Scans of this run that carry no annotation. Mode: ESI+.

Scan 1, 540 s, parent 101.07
<peaks>
101.108 [48]
101.079 [20]
101.071 [100]
101.035 [72]
</peaks>

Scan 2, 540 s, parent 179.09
<peaks>
179.093 [21]
162.102 [5]
161.082 [1]
138.103 [7]
138.066 [2]
137.082 [100]
136.087 [4]
121.076 [1]
120.056 [4]
111.092 [1]
110.072 [3]
</peaks>

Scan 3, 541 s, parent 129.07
<peaks>
112.095 [100]
111.092 [11]
111.081 [7]
101.071 [2]
</peaks>

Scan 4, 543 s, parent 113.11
<peaks>
113.107 [100]
100.037 [3]
</peaks>

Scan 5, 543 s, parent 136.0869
<peaks>
136.087 [100]
121.088 [1]
119.060 [5]
109.076 [28]
109.010 [1]
107.061 [1]
</peaks>

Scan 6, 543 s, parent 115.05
<peaks>
115.050 [100]
104.912 [6]
</peaks>

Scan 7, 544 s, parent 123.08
<peaks>
123.079 [100]
105.124 [4]
</peaks>

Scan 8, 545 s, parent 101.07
<peaks>
101.108 [37]
101.079 [19]
101.071 [100]
101.035 [64]
</peaks>

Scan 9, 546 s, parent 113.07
<peaks>
113.108 [100]
113.090 [76]
113.084 [14]
113.071 [53]
113.060 [14]
</peaks>

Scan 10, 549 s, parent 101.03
<peaks>
101.108 [44]
101.079 [19]
101.071 [100]
101.035 [68]
</peaks>

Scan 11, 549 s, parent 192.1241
<peaks>
192.124 [100]
175.098 [27]
165.114 [3]
152.105 [13]
151.098 [45]
150.102 [17]
149.082 [10]
136.087 [3]
134.072 [15]
133.076 [3]
125.082 [3]
124.087 [8]
119.049 [3]
114.854 [2]
112.087 [18]
111.092 [3]
111.079 [14]
110.071 [35]
109.076 [15]
</peaks>

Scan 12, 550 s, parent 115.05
<peaks>
115.123 [20]
115.095 [100]
115.087 [31]
115.075 [19]
115.050 [64]
</peaks>

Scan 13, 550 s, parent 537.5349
<peaks>
299.305 [13]
282.279 [100]
281.295 [23]
</peaks>

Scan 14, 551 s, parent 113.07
<peaks>
113.107 [100]
113.090 [72]
113.084 [14]
113.071 [54]
113.060 [8]
</peaks>

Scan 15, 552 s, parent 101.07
<peaks>
101.108 [40]
101.079 [20]
101.071 [100]
101.035 [68]
</peaks>

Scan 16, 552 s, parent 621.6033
<peaks>
453.256 [4]
299.306 [37]
282.278 [100]
281.294 [42]
211.094 [5]
154.109 [3]
122.888 [3]
111.926 [3]
</peaks>

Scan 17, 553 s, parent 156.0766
<peaks>
156.080 [11]
139.074 [19]
115.051 [3]
114.066 [14]
110.072 [100]
</peaks>

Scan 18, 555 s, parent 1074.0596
<peaks>
537.536 [4]
359.028 [5]
357.067 [2]
356.069 [1]
355.070 [6]
300.062 [1]
299.339 [2]
299.305 [41]
299.061 [6]
285.009 [5]
282.279 [100]
281.295 [37]
281.265 [2]
</peaks>

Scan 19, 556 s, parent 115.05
<peaks>
115.123 [20]
115.095 [100]
115.087 [34]
115.075 [27]
115.050 [61]
</peaks>

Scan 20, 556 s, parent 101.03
<peaks>
101.108 [42]
101.079 [19]
101.071 [100]
101.035 [67]
</peaks>

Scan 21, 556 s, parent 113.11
<peaks>
113.107 [100]
113.090 [68]
113.084 [11]
113.071 [50]
113.060 [10]
</peaks>

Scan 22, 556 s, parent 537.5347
<peaks>
299.305 [14]
282.279 [100]
281.295 [22]
</peaks>

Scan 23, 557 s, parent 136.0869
<peaks>
136.087 [100]
121.065 [2]
119.061 [8]
109.076 [26]
109.011 [1]
107.061 [1]
</peaks>

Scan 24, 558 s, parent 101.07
<peaks>
101.108 [40]
101.079 [19]
101.071 [100]
101.035 [73]
</peaks>

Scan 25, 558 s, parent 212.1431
<peaks>
212.143 [100]
197.850 [2]
197.132 [6]
181.101 [25]
120.081 [24]
107.911 [2]
</peaks>

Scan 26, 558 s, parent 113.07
<peaks>
113.071 [100]
110.982 [4]
</peaks>

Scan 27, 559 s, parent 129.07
<peaks>
112.095 [100]
111.092 [8]
111.081 [4]
111.055 [1]
101.071 [4]
</peaks>

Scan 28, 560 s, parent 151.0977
<peaks>
151.098 [100]
134.071 [8]
133.101 [1]
124.087 [15]
123.080 [1]
113.964 [1]
111.079 [72]
110.072 [46]
109.101 [3]
109.076 [8]
109.065 [3]
107.086 [14]
107.061 [1]
105.070 [3]
</peaks>

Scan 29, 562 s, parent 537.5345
<peaks>
299.305 [14]
282.279 [100]
281.295 [22]
</peaks>

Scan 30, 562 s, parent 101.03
<peaks>
101.108 [43]
101.079 [20]
101.071 [100]
101.035 [68]
</peaks>

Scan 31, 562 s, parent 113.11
<peaks>
113.108 [100]
101.071 [2]
</peaks>

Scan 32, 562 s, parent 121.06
<peaks>
121.101 [6]
121.076 [56]
121.064 [100]
121.029 [6]
120.056 [25]
</peaks>

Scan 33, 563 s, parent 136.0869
<peaks>
136.087 [100]
121.088 [1]
121.064 [2]
119.060 [7]
109.076 [28]
107.061 [2]
</peaks>

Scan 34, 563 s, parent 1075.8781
<peaks>
769.678 [23]
601.486 [60]
435.275 [7]
433.297 [6]
409.170 [4]
339.090 [5]
325.078 [16]
299.080 [6]
297.100 [7]
283.084 [16]
281.105 [23]
270.994 [5]
268.977 [6]
267.088 [20]
256.977 [6]
254.999 [14]
254.962 [13]
247.012 [15]
240.983 [7]
239.113 [7]
232.996 [14]
230.980 [5]
229.001 [100]
214.986 [28]
213.006 [31]
198.990 [6]
197.011 [20]
171.014 [29]
</peaks>

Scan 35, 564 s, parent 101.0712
<peaks>
101.108 [38]
101.079 [18]
101.071 [100]
101.035 [60]
</peaks>

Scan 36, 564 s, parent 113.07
<peaks>
113.107 [100]
113.090 [80]
113.084 [13]
113.071 [56]
113.060 [8]
</peaks>

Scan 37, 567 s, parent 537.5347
<peaks>
310.310 [1]
299.305 [14]
282.279 [100]
281.295 [22]
</peaks>

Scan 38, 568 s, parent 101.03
<peaks>
101.108 [38]
101.079 [19]
101.071 [100]
101.035 [64]
</peaks>

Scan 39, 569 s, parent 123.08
<peaks>
123.117 [14]
123.092 [71]
123.079 [100]
123.055 [3]
</peaks>

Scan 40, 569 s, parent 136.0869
<peaks>
136.087 [100]
119.061 [9]
109.076 [32]
109.011 [2]
108.056 [1]
107.061 [2]
</peaks>

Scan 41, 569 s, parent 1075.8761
<peaks>
769.673 [20]
601.484 [64]
451.272 [5]
435.277 [6]
433.299 [14]
339.094 [7]
325.077 [17]
299.081 [8]
297.100 [8]
283.084 [19]
281.105 [23]
274.990 [5]
268.978 [7]
267.089 [22]
254.999 [20]
254.962 [15]
248.991 [5]
247.012 [34]
240.984 [5]
239.112 [6]
232.996 [17]
230.980 [5]
229.001 [100]
214.986 [36]
213.007 [34]
198.991 [8]
197.012 [24]
171.014 [33]
</peaks>

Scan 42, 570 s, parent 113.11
<peaks>
113.107 [100]
113.090 [71]
113.084 [15]
113.071 [49]
113.060 [9]
</peaks>

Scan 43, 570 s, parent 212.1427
<peaks>
212.143 [100]
197.131 [3]
181.101 [28]
120.081 [24]
119.061 [3]
</peaks>

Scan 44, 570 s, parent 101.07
<peaks>
101.108 [38]
101.079 [18]
101.071 [100]
101.035 [63]
</peaks>

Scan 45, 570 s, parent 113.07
<peaks>
113.108 [100]
113.090 [73]
113.084 [14]
113.071 [56]
113.060 [13]
113.036 [2]
</peaks>

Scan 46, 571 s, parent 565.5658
<peaks>
327.336 [14]
310.310 [93]
309.326 [21]
299.304 [10]
299.274 [1]
282.279 [100]
281.295 [21]
117.091 [1]
</peaks>

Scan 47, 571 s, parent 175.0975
<peaks>
175.098 [100]
165.191 [4]
164.099 [5]
158.071 [6]
157.101 [5]
148.087 [23]
135.079 [19]
134.071 [41]
133.077 [4]
131.086 [6]
107.061 [9]
</peaks>

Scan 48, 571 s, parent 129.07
<peaks>
118.968 [1]
112.095 [100]
111.092 [8]
111.081 [4]
101.071 [4]
101.060 [1]
</peaks>

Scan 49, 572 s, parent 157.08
<peaks>
157.084 [67]
139.111 [4]
133.975 [23]
121.100 [2]
115.964 [100]
113.964 [3]
111.117 [3]
111.075 [3]
</peaks>

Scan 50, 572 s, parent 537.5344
<peaks>
300.062 [1]
299.305 [13]
282.279 [100]
281.295 [22]
</peaks>

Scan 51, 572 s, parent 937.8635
<peaks>
937.865 [20]
688.926 [2]
472.215 [2]
435.274 [2]
248.991 [9]
247.012 [23]
232.997 [16]
231.017 [3]
230.980 [10]
229.001 [100]
223.027 [2]
217.001 [3]
214.985 [36]
213.006 [36]
210.990 [2]
198.991 [12]
197.012 [17]
119.997 [2]
116.112 [2]
</peaks>

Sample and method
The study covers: Homo sapiens, Felis catus
Instrument: qExactive
Preparation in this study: Swabs extracted 2 h in 70% methanol, dried, redissolved in methanol; Vanquish UHPLC C18 Kinetex column, water/acetonitrile with 0.1% formic acid gradient, QExactive positive mode data-dependent MS/MS.
Run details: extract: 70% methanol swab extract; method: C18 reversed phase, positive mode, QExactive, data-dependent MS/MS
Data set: Fermentation Festival Samples GNPS
Repository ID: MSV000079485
